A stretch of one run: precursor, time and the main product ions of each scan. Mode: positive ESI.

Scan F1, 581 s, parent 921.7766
| m/z | rel. int. |
|---|---|
| 897.6956 | 100 |
| 904.7426 | 69 |
| 918.8395 | 8 |
| 559.4742 | 7 |
| 603.5327 | 7 |
| 886.7982 | 6 |
| 605.5438 | 5 |
| 602.5190 | 5 |
| 604.5362 | 4 |
| 599.5031 | 4 |
| 606.5498 | 4 |
| 601.5173 | 3 |
| 639.4929 | 3 |

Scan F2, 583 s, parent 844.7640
| m/z | rel. int. |
|---|---|
| 827.7015 | 100 |
| 547.4635 | 84 |
| 546.4573 | 61 |
| 549.4767 | 61 |
| 548.4734 | 58 |
| 573.4791 | 57 |
| 599.4922 | 55 |
| 572.4731 | 39 |
| 598.4888 | 36 |
| 778.6891 | 30 |
| 601.5077 | 29 |
| 575.4919 | 27 |
| 545.4518 | 27 |
| 600.5047 | 20 |
| 574.4891 | 18 |
| 571.4669 | 18 |
| 809.6897 | 14 |
| 603.5253 | 12 |
| 597.4841 | 9 |
| 842.0532 | 8 |
| 577.5085 | 8 |
| 544.4410 | 7 |
| 786.5978 | 6 |
| 521.4537 | 5 |
| 602.5194 | 5 |
| 570.4568 | 5 |
| 576.5026 | 5 |
| 740.6753 | 5 |

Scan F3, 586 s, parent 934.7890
| m/z | rel. int. |
|---|---|
| 934.7806 | 100 |
| 883.7491 | 54 |
| 873.6932 | 47 |
| 59.0630 | 5 |
| 883.6663 | 5 |
| 798.6661 | 3 |

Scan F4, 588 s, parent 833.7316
| m/z | rel. int. |
|---|---|
| 833.7321 | 100 |
| 547.4719 | 77 |
| 573.4888 | 12 |
| 521.4565 | 12 |
| 59.0640 | 11 |
| 519.4423 | 9 |
| 575.5021 | 7 |
| 601.5170 | 4 |
| 818.7231 | 4 |

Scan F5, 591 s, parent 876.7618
| m/z | rel. int. |
|---|---|
| 842.7209 | 100 |
| 575.5020 | 60 |
| 523.4714 | 56 |
| 577.5178 | 44 |
| 569.4540 | 35 |
| 521.4560 | 27 |
| 603.5349 | 20 |
| 597.4882 | 16 |
| 545.4557 | 13 |
| 825.6968 | 13 |
| 599.5013 | 8 |
| 571.4685 | 6 |
| 313.2745 | 6 |
| 285.2390 | 6 |
| 543.4427 | 5 |
| 579.5320 | 5 |
| 620.5269 | 4 |
| 573.4878 | 4 |
| 601.5154 | 3 |

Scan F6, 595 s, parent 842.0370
| m/z | rel. int. |
|---|---|
| 806.7239 | 100 |
| 535.4717 | 67 |
| 547.4694 | 55 |
| 561.4849 | 52 |
| 509.4537 | 46 |
| 533.4560 | 42 |
| 575.5028 | 30 |
| 521.4539 | 17 |
| 549.4853 | 14 |
| 507.4406 | 13 |
| 806.5631 | 8 |
| 563.4979 | 8 |
| 589.5157 | 5 |
| 519.4391 | 5 |
| 184.0717 | 3 |

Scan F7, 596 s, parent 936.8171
| m/z | rel. int. |
|---|---|
| 932.7665 | 100 |
| 911.7764 | 74 |
| 587.5012 | 30 |
| 59.0634 | 17 |
| 647.5011 | 6 |
| 611.5037 | 6 |
| 635.5000 | 6 |
| 915.7438 | 5 |
| 850.6927 | 5 |

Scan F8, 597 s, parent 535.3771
| m/z | rel. int. |
|---|---|
| 535.3731 | 100 |
| 197.0793 | 97 |
| 441.3030 | 63 |
| 399.2486 | 62 |
| 231.1037 | 12 |
| 199.0768 | 12 |
| 237.1097 | 10 |
| 189.1633 | 10 |
| 299.1590 | 9 |
| 221.1173 | 8 |
| 81.0717 | 8 |
| 151.0743 | 8 |
| 423.3028 | 7 |
| 135.1132 | 7 |
| 149.1321 | 7 |
| 235.1378 | 7 |
| 353.2042 | 7 |
| 163.0796 | 6 |
| 423.2773 | 6 |
| 381.2405 | 5 |
| 213.1229 | 5 |
| 201.1618 | 5 |
| 215.1817 | 5 |
| 353.3593 | 5 |
| 169.0966 | 5 |
| 217.0870 | 5 |
| 57.0730 | 5 |
| 263.0958 | 4 |

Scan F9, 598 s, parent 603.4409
| m/z | rel. int. |
|---|---|
| 535.4714 | 100 |
| 603.4359 | 36 |
| 535.3746 | 30 |
| 197.0803 | 27 |
| 399.2552 | 12 |
| 535.4096 | 8 |
| 265.2688 | 5 |
| 441.2943 | 5 |
| 299.1665 | 4 |
| 199.0751 | 3 |
| 535.5203 | 3 |

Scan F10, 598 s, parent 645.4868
| m/z | rel. int. |
|---|---|
| 603.5269 | 100 |
| 535.4734 | 32 |
| 603.4398 | 20 |
| 197.0803 | 15 |
| 645.4897 | 12 |
| 535.3767 | 11 |
| 399.2517 | 4 |

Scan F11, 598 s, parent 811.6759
| m/z | rel. int. |
|---|---|
| 811.6755 | 100 |
| 603.5269 | 43 |
| 184.0720 | 17 |
| 535.4718 | 15 |
| 645.4923 | 11 |
| 603.4424 | 7 |
| 197.0806 | 4 |
| 535.3741 | 4 |
| 399.2509 | 2 |
| 441.3013 | 2 |
| 645.5647 | 2 |
| 185.0750 | 1 |

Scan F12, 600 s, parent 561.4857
| m/z | rel. int. |
|---|---|
| 561.4845 | 100 |
| 237.0828 | 49 |
| 195.0356 | 34 |
| 473.1680 | 4 |
| 473.1880 | 2 |
| 279.0910 | 2 |
| 225.2148 | 2 |

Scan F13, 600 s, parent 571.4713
| m/z | rel. int. |
|---|---|
| 571.4693 | 100 |
| 561.4853 | 86 |
| 237.0825 | 20 |
| 195.0336 | 12 |
| 561.3777 | 4 |

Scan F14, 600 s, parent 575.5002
| m/z | rel. int. |
|---|---|
| 575.5015 | 100 |
| 571.4688 | 30 |
| 561.4834 | 18 |
| 237.0821 | 2 |

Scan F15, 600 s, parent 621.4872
| m/z | rel. int. |
|---|---|
| 575.5023 | 100 |
| 621.4836 | 33 |
| 571.4703 | 15 |
| 561.4898 | 9 |

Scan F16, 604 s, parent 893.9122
| m/z | rel. int. |
|---|---|
| 879.7435 | 100 |
| 861.7578 | 12 |
| 597.4876 | 5 |
| 599.5039 | 4 |

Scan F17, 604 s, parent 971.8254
| m/z | rel. int. |
|---|---|
| 601.5186 | 100 |
| 625.5184 | 36 |
| 649.5194 | 35 |
| 647.5026 | 31 |
| 626.5204 | 24 |
| 946.7841 | 21 |
| 650.5226 | 12 |
| 599.5018 | 12 |
| 954.7626 | 12 |
| 929.7587 | 11 |
| 339.2881 | 7 |
| 624.5070 | 7 |
| 623.5031 | 6 |
| 673.5170 | 5 |
| 311.2376 | 4 |
| 652.5377 | 4 |
| 672.5062 | 3 |
| 698.5230 | 3 |
| 195.0363 | 3 |

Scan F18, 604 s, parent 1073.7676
| m/z | rel. int. |
|---|---|
| 971.7910 | 100 |
| 626.5223 | 16 |
| 195.0351 | 16 |
| 625.5183 | 11 |
| 650.5198 | 10 |
| 601.5198 | 7 |
| 649.5193 | 7 |
| 954.7587 | 6 |
| 1073.7683 | 5 |
| 624.5067 | 4 |
| 652.5403 | 3 |
| 698.5202 | 3 |
| 946.7849 | 3 |

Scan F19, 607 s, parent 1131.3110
| m/z | rel. int. |
|---|---|
| 951.7354 | 100 |
| 970.7824 | 91 |
| 1128.3184 | 50 |
| 1131.3267 | 21 |
| 623.5048 | 16 |
| 625.5170 | 14 |
| 355.0699 | 12 |
| 429.0877 | 11 |
| 1131.2942 | 11 |
| 697.5168 | 8 |
| 651.5245 | 5 |
| 503.1084 | 4 |
| 430.0839 | 4 |
| 239.0932 | 3 |

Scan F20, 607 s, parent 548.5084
| m/z | rel. int. |
|---|---|
| 523.4703 | 100 |
| 545.7302 | 10 |
| 263.2386 | 9 |
| 211.2067 | 8 |
| 237.2197 | 6 |
| 546.7300 | 5 |
| 264.2412 | 5 |
| 319.2594 | 4 |

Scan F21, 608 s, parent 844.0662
| m/z | rel. int. |
|---|---|
| 829.7266 | 100 |
| 573.4828 | 25 |
| 549.4851 | 21 |
| 811.7233 | 9 |
| 551.5046 | 5 |
| 601.5185 | 4 |
| 575.4998 | 3 |

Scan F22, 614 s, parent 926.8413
| m/z | rel. int. |
|---|---|
| 909.7807 | 100 |
| 629.5407 | 76 |
| 628.5377 | 68 |
| 919.7150 | 57 |
| 627.5287 | 51 |
| 601.5101 | 39 |
| 600.5056 | 33 |
| 626.5209 | 31 |
| 603.5250 | 27 |
| 602.5214 | 27 |
| 903.7357 | 16 |
| 580.5273 | 15 |
| 579.5238 | 14 |
| 599.4985 | 14 |
| 625.5145 | 11 |
| 891.7718 | 8 |
| 581.5299 | 7 |
| 578.5208 | 7 |
| 631.5583 | 6 |
| 630.5533 | 6 |
| 923.8721 | 6 |
| 908.7753 | 5 |
| 652.5287 | 4 |
| 598.4882 | 4 |
| 653.5309 | 3 |
| 651.5295 | 3 |
| 577.5131 | 3 |

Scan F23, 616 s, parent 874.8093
| m/z | rel. int. |
|---|---|
| 552.5067 | 100 |
| 575.5023 | 95 |
| 601.5119 | 95 |
| 553.5092 | 86 |
| 857.7509 | 57 |
| 600.5064 | 56 |
| 577.5139 | 42 |
| 551.5021 | 38 |
| 603.5327 | 37 |
| 576.5073 | 22 |
| 599.5032 | 15 |
| 313.2742 | 11 |
| 563.5046 | 11 |
| 314.2776 | 10 |
| 573.4845 | 10 |
| 288.2407 | 8 |
| 287.2378 | 8 |
| 561.4879 | 8 |
| 587.5029 | 8 |
| 579.5247 | 7 |
| 872.0083 | 7 |
| 574.4910 | 7 |
| 578.5216 | 6 |
| 839.7402 | 6 |
| 860.7692 | 5 |
| 269.2262 | 5 |
| 203.1794 | 5 |
| 270.2305 | 5 |

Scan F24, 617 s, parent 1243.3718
| m/z | rel. int. |
|---|---|
| 895.7509 | 100 |
| 881.7569 | 72 |
| 1243.3540 | 15 |
| 599.5021 | 4 |
| 625.5159 | 4 |

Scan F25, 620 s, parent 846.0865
| m/z | rel. int. |
|---|---|
| 827.7089 | 100 |
| 651.5325 | 37 |
| 551.5032 | 35 |
| 625.5196 | 28 |

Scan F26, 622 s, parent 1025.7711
| m/z | rel. int. |
|---|---|
| 974.8159 | 100 |
| 195.0349 | 41 |
| 915.8144 | 21 |
| 1025.7684 | 19 |
| 629.5522 | 15 |
| 653.5475 | 11 |
| 957.7922 | 7 |
| 673.5213 | 6 |
| 627.5332 | 5 |
| 651.5317 | 3 |

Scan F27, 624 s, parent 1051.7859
| m/z | rel. int. |
|---|---|
| 955.7714 | 100 |
| 195.0352 | 30 |
| 1051.7816 | 19 |

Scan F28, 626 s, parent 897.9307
| m/z | rel. int. |
|---|---|
| 601.5199 | 100 |
| 575.5039 | 94 |
| 577.5193 | 87 |
| 573.4867 | 21 |
| 603.5334 | 19 |
| 579.5372 | 12 |
| 551.5035 | 11 |
| 313.2752 | 4 |
| 857.7697 | 4 |
| 263.2365 | 4 |
| 600.5085 | 3 |
| 265.2540 | 3 |
| 874.7885 | 3 |

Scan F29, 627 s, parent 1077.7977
| m/z | rel. int. |
|---|---|
| 629.5498 | 100 |
| 627.5353 | 94 |
| 195.0351 | 50 |
| 603.5361 | 46 |
| 601.5190 | 42 |
| 599.5045 | 39 |
| 1077.8041 | 32 |
| 909.7911 | 21 |
| 653.5474 | 17 |
| 577.5191 | 13 |
| 625.5173 | 12 |
| 580.5403 | 12 |
| 926.8210 | 10 |
| 581.5439 | 10 |
| 631.5657 | 7 |
| 579.5355 | 5 |
| 891.7819 | 5 |
| 575.5032 | 4 |
| 339.2908 | 4 |

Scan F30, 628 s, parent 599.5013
| m/z | rel. int. |
|---|---|
| 599.5017 | 100 |
| 563.5023 | 63 |
| 561.4849 | 15 |

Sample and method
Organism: Rattus norvegicus
Preparation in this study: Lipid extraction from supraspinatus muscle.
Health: rotator cuff tear
Material: supraspinatus muscle
Setting: right shoulder
Time: 60 days after surgery
Study: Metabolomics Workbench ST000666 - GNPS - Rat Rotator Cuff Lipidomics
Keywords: Metabolomics Workbench, ST000666, MS analysis
